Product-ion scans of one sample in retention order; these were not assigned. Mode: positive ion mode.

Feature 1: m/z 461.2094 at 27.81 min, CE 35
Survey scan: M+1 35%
STRONG [>40%]: 242.0702
WEAK [<10%]: 443.3505; 429.7674; 424.4382; 414.2091; 386.8704; 370.0284; 345.8538; 313.2328; 212.9445

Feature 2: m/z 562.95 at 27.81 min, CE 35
STRONG [>40%]: 539.8800
MEDIUM [10-40%]: 466.0003

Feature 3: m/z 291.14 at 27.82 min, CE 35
STRONG [>40%]: 273.1044; 247.0964; 245.1870; 170.0972
MEDIUM [10-40%]: 249.9775; 228.8949; 109.0512
WEAK [<10%]: 263.0045; 260.1351; 255.2131; 248.2235; 224.2830; 205.8712; 204.9329; 180.0735; 174.9643; 156.1042; 153.1159; 129.1718; 123.9702; 112.0366; 109.9727

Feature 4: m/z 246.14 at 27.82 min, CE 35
STRONG [>40%]: 229.0779; 228.1168
MEDIUM [10-40%]: 200.0177
WEAK [<10%]: 237.1863; 212.1589; 211.0036

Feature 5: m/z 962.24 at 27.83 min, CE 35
STRONG [>40%]: 481.6456

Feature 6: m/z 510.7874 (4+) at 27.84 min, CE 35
STRONG [>40%]: 1966.1412; 1959.9452; 1873.2006
MEDIUM [10-40%]: 1997.2108; 1987.4293; 1972.2502; 438.0166
WEAK [<10%]: 1999.8049; 1999.1659; 1990.0465; 1983.0780; 1981.0782; 1975.5256; 1966.8890; 1953.0377; 1949.6097; 1935.2180; 1933.6498; 1916.9075; 1871.8785; 1782.9794; 712.4666; 656.4888; 644.6929; 586.2999; 580.1569; 537.0283; 536.4190; 502.4396; 487.2497; 482.2690; 472.2964; 438.6960; 432.2336; 418.1743; 285.9561

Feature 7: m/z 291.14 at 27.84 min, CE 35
STRONG [>40%]: 273.1198; 245.2593
MEDIUM [10-40%]: 283.8207; 250.2444; 248.2687; 247.2279; 224.2130; 169.9625; 134.0238; 124.0310
WEAK [<10%]: 233.1219; 228.9820; 228.1352; 188.0798; 180.0812; 165.8977; 161.9037; 148.1018; 110.0642; 108.8957

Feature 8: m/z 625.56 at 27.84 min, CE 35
STRONG [>40%]: 592.5421; 575.1739
MEDIUM [10-40%]: 613.0541; 606.7518; 588.9827; 576.4758; 495.2938
WEAK [<10%]: 608.4258; 597.4069; 590.3166; 579.4382; 567.2039; 527.1329; 514.8798; 509.3781; 501.0488; 499.9102; 496.3087; 494.3487; 493.2637; 491.0671; 479.0690; 461.1816; 455.2033; 435.2786; 394.4653; 379.9295; 370.3751

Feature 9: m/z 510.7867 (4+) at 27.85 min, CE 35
STRONG [>40%]: 437.9728
MEDIUM [10-40%]: 1992.3986; 1975.6823; 1965.6638; 1960.7585; 1934.4772; 1925.9343; 1922.0139; 1889.8577; 1881.7670; 1869.2758; 1858.0367; 1846.1744; 1776.0255; 712.4029; 542.0843; 536.5165; 502.3761; 500.0184; 492.4778; 419.5743; 358.0350
WEAK [<10%]: 1999.8899; 1977.9319; 1962.3142; 1773.7971; 722.8627; 537.3626; 527.8273; 504.4553; 498.1085; 497.0847; 496.4763; 493.4443; 443.6384; 394.9720

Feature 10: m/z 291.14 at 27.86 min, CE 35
STRONG [>40%]: 273.1025; 247.1740; 245.2046; 229.1305
MEDIUM [10-40%]: 227.0570; 170.1342; 108.8856
WEAK [<10%]: 261.0898; 249.8555; 248.2337; 220.9312; 166.1236; 156.0202; 152.9702; 151.8691; 140.9602; 124.1039; 112.0701; 107.0526

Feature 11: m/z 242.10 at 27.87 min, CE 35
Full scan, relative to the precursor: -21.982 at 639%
STRONG [>40%]: 224.1366
MEDIUM [10-40%]: 153.0256; 111.9953
WEAK [<10%]: 171.1189

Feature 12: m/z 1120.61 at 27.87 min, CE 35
STRONG [>40%]: 1022.5592; 305.2508
MEDIUM [10-40%]: 989.8943; 788.6113; 353.8282

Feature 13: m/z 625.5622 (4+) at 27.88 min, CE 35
STRONG [>40%]: 1996.6110; 1986.7094; 1960.0465; 1938.0837; 1897.4708
MEDIUM [10-40%]: 1976.7048; 1961.8201; 1960.7350; 1957.3099; 1948.4254; 1945.4817; 1904.8446; 1860.6141
WEAK [<10%]: 1997.5291; 1995.2950; 1990.9498; 1989.4545; 1985.9913; 1980.3605; 1979.4802; 1975.3705; 1964.6013; 1947.0482; 1944.4916; 1942.3519; 1939.5480; 1936.8126; 1933.3406; 1930.9113; 1919.8048; 1916.6163; 1893.9084; 1854.7946; 1767.6648; 789.9023; 617.4713

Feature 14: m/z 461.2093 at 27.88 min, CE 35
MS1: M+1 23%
STRONG [>40%]: 444.3633; 243.1204; 242.1377
MEDIUM [10-40%]: 453.3190; 427.1660; 423.2242; 421.0502; 387.2772; 377.2228; 333.3893; 332.3401; 321.2449

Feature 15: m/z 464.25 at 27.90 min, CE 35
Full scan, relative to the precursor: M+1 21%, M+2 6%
STRONG [>40%]: 310.2045
WEAK [<10%]: 456.9236; 349.1614; 252.2102; 213.0187; 154.9261

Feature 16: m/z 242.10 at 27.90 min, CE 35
STRONG [>40%]: 224.0127
MEDIUM [10-40%]: 153.0610
WEAK [<10%]: 196.1817; 111.9935

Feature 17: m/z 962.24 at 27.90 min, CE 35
STRONG [>40%]: 840.9929; 473.6959; 331.2595
MEDIUM [10-40%]: 894.5594; 893.8488; 742.9516

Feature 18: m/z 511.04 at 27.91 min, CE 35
STRONG [>40%]: 502.1252; 437.9366
MEDIUM [10-40%]: 500.1031; 498.9657; 497.9922; 496.5233; 495.9047; 472.5502; 450.0211; 443.6599; 438.7076
WEAK [<10%]: 504.3158; 493.9256; 493.2078; 492.2716; 486.9256; 470.3302; 461.4514; 455.5057; 449.0314; 444.5366; 439.5266; 435.2700; 426.8969; 423.0704; 420.7084; 419.4917; 418.3678; 417.4281; 411.0423; 407.3442; 395.0431; 375.8151; 358.2885; 329.3000; 291.1591

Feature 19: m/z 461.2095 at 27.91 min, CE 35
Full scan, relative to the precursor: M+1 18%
STRONG [>40%]: 243.1895; 242.2034
MEDIUM [10-40%]: 223.9252
WEAK [<10%]: 332.7494; 260.1841

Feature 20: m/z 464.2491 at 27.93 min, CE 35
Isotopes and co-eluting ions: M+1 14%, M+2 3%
STRONG [>40%]: 310.1750
WEAK [<10%]: 446.1233; 349.2781

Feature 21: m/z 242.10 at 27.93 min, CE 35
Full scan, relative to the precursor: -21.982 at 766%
STRONG [>40%]: 224.0718
MEDIUM [10-40%]: 153.0046; 111.9711
WEAK [<10%]: 224.9770; 199.0652; 196.2037; 194.0443; 132.0785

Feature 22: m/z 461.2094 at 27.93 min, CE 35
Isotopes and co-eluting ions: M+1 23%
STRONG [>40%]: 243.1631; 242.0899
MEDIUM [10-40%]: 444.3040; 369.0129; 274.0569
WEAK [<10%]: 453.3551; 443.3919; 430.1274; 426.5131; 420.9828; 402.1133; 389.9046; 384.2965; 370.8486; 351.7836; 347.0798; 333.3720; 272.1148; 226.0686

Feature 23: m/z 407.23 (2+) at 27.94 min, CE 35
STRONG [>40%]: 602.4281; 561.3846; 350.3137; 310.1678; 254.3528; 213.1875
MEDIUM [10-40%]: 505.3754; 496.6075; 398.8088
WEAK [<10%]: 673.2573; 469.1490; 446.4140; 419.6159; 389.1467; 351.1290; 228.1321; 140.3477; 126.0250

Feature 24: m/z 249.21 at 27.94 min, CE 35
STRONG [>40%]: 231.0553; 228.9367; 203.0621; 173.0195
MEDIUM [10-40%]: 175.1775
WEAK [<10%]: 232.2490; 217.0419; 207.0393; 201.0670; 150.9076; 150.0990; 135.0986; 134.1443; 126.9919; 116.9803; 104.0871

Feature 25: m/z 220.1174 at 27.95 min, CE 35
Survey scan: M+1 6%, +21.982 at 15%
STRONG [>40%]: 202.0401
MEDIUM [10-40%]: 184.0903; 89.8937
WEAK [<10%]: 174.0849; 115.9164

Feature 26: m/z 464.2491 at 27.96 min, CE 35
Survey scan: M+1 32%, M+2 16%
STRONG [>40%]: 310.1833
WEAK [<10%]: 349.3107; 213.1439

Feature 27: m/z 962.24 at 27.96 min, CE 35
STRONG [>40%]: 880.3914
MEDIUM [10-40%]: 823.1810
WEAK [<10%]: 897.5347

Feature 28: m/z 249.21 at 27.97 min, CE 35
STRONG [>40%]: 231.0478; 172.8682
MEDIUM [10-40%]: 201.2114; 174.9266; 116.8398
WEAK [<10%]: 236.7577; 232.2566; 229.0827; 213.2418; 212.2391; 210.9932; 203.1154; 189.0164; 187.9251; 185.0616; 104.0961

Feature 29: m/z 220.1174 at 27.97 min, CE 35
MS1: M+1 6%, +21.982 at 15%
STRONG [>40%]: 203.1257
MEDIUM [10-40%]: 185.0737; 89.9167
WEAK [<10%]: 201.0824; 196.2433; 116.9337; 90.9908

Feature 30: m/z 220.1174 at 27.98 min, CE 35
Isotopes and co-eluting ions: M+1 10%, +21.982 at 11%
STRONG [>40%]: 202.0749
MEDIUM [10-40%]: 184.0193; 89.8981
WEAK [<10%]: 174.1234; 115.9894

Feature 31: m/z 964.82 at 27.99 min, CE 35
STRONG [>40%]: 926.7349; 745.0422; 557.6518
MEDIUM [10-40%]: 466.1880

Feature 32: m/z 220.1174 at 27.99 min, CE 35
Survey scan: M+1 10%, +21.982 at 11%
STRONG [>40%]: 203.0359
MEDIUM [10-40%]: 185.0259
WEAK [<10%]: 175.0572; 117.0583; 115.8832; 90.9636

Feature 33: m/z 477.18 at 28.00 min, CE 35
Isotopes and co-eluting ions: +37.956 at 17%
STRONG [>40%]: 467.7190; 459.3111; 388.1222; 258.0296
MEDIUM [10-40%]: 463.9604; 463.3092; 452.6948; 448.7671; 441.2686; 347.1372; 330.7679
WEAK [<10%]: 468.4126; 465.7832; 460.1117; 444.8961; 442.7677; 438.8337; 435.7178; 433.1148; 431.3771; 429.2357; 411.0137; 405.1050; 402.3899; 389.2965; 385.0739; 382.9149; 340.1484; 328.7257; 306.0892; 251.1348; 242.1984; 241.2865; 227.2873; 210.1552; 147.9663

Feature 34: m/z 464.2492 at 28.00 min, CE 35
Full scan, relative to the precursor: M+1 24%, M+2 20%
STRONG [>40%]: 443.1982; 310.2250
MEDIUM [10-40%]: 445.8593; 441.8306; 368.3198; 312.2555; 249.2837; 220.1637
WEAK [<10%]: 448.5312; 426.1364; 391.2921; 337.3456; 317.0959; 266.9186; 252.1534; 189.8335

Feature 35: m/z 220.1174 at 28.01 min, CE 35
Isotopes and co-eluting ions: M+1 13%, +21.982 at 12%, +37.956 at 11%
STRONG [>40%]: 202.0633
MEDIUM [10-40%]: 184.0104; 89.9825
WEAK [<10%]: 174.1065; 115.9345

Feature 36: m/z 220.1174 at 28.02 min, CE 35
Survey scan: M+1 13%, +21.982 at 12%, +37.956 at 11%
STRONG [>40%]: 203.0141
MEDIUM [10-40%]: 185.1098; 89.9330
WEAK [<10%]: 175.1457; 115.8731; 90.9830

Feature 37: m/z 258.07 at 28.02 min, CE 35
STRONG [>40%]: 226.1329
WEAK [<10%]: 245.9749; 241.1085; 240.1314; 217.1563; 172.0364; 103.9822

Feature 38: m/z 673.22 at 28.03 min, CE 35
STRONG [>40%]: 652.7787; 648.8207; 613.0316; 609.9190; 590.6707; 558.3503
MEDIUM [10-40%]: 663.3710; 654.3012; 560.9886; 548.1968; 490.2667; 454.1905; 417.2999
WEAK [<10%]: 574.8694; 484.9006; 323.3357

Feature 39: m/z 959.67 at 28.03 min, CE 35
STRONG [>40%]: 739.8870; 632.5649
MEDIUM [10-40%]: 561.2972

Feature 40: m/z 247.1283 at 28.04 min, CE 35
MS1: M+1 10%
STRONG [>40%]: 229.0279
MEDIUM [10-40%]: 212.0565; 210.8495; 201.1092
WEAK [<10%]: 230.0413; 187.0571; 182.9606; 132.0275

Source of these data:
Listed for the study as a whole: food metagenome, blank sample
Mass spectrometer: LTQ-FT (Thermo Fisher Scientific)
Run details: organism: food metagenome; food: Pork sausage Vienna
Project: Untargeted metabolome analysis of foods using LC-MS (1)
